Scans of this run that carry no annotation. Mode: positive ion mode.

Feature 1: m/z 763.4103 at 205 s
184.0684:4
499.2759:4
577.4973:13
577.5209:22
577.5479:9
577.5681:4
578.5243:100
617.3267:4
617.3721:9
745.4090:4

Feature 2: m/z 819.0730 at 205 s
184.0741:50
391.0408:50
391.0603:50
444.0522:100
446.0324:50
446.0710:50
497.0710:100
499.0750:100
501.0295:100
578.5209:100
765.0844:50
789.5268:50

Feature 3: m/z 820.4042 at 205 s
73.0372:50
447.0658:50
499.0593:50
635.5377:100
635.5731:50
715.0587:50
741.5965:100
820.3998:50

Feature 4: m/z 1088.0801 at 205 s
1088.2262:100
1088.3606:100
1088.4395:100

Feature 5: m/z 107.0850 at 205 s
77.0368:100

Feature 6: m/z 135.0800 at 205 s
107.0468:100

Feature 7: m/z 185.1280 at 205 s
45.0323:50
70.0611:50
97.0741:50
123.0892:100
141.0945:100

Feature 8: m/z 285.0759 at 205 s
71.0395:100
136.0560:100
137.0626:100
165.0709:100
211.0753:100
221.0617:100
221.0805:100
239.0601:100
239.0753:100

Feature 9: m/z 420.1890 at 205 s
71.0312:33
88.0617:33
89.0694:33
104.0584:33
166.0455:33
177.0410:67
183.0747:67
200.0954:33
230.0432:33
232.0467:33
285.0388:33
285.0554:33
287.0375:67
329.2888:33
374.3123:100
374.3368:67
420.1923:33

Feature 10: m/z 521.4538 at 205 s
521.4077:100
521.4495:50

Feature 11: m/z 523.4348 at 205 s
71.0324:20
133.0859:20
184.0571:20
184.0686:100
184.0781:40
523.4312:40

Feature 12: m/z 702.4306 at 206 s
87.0466:33
89.0534:33
184.0705:100
184.0857:67
185.0746:67
459.2739:33
503.3098:67
503.3508:67
517.3598:33
517.3950:33
702.4224:33

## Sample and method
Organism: Homo sapiens
Instrument: ABI Sciex 6600 TripleTOF
Study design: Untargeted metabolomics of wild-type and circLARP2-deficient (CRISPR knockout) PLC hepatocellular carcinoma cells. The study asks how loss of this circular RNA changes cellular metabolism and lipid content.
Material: Cultured cells
Genotype: wild type
Strain: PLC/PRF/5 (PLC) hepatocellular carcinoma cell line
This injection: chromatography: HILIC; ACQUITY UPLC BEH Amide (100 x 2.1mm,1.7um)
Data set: A Mammalian Conserved Circular RNA CircLARP2 Regulates Hepatocellular Carcinoma Metastasis and Lipid Metabolism (Part 1)
Repository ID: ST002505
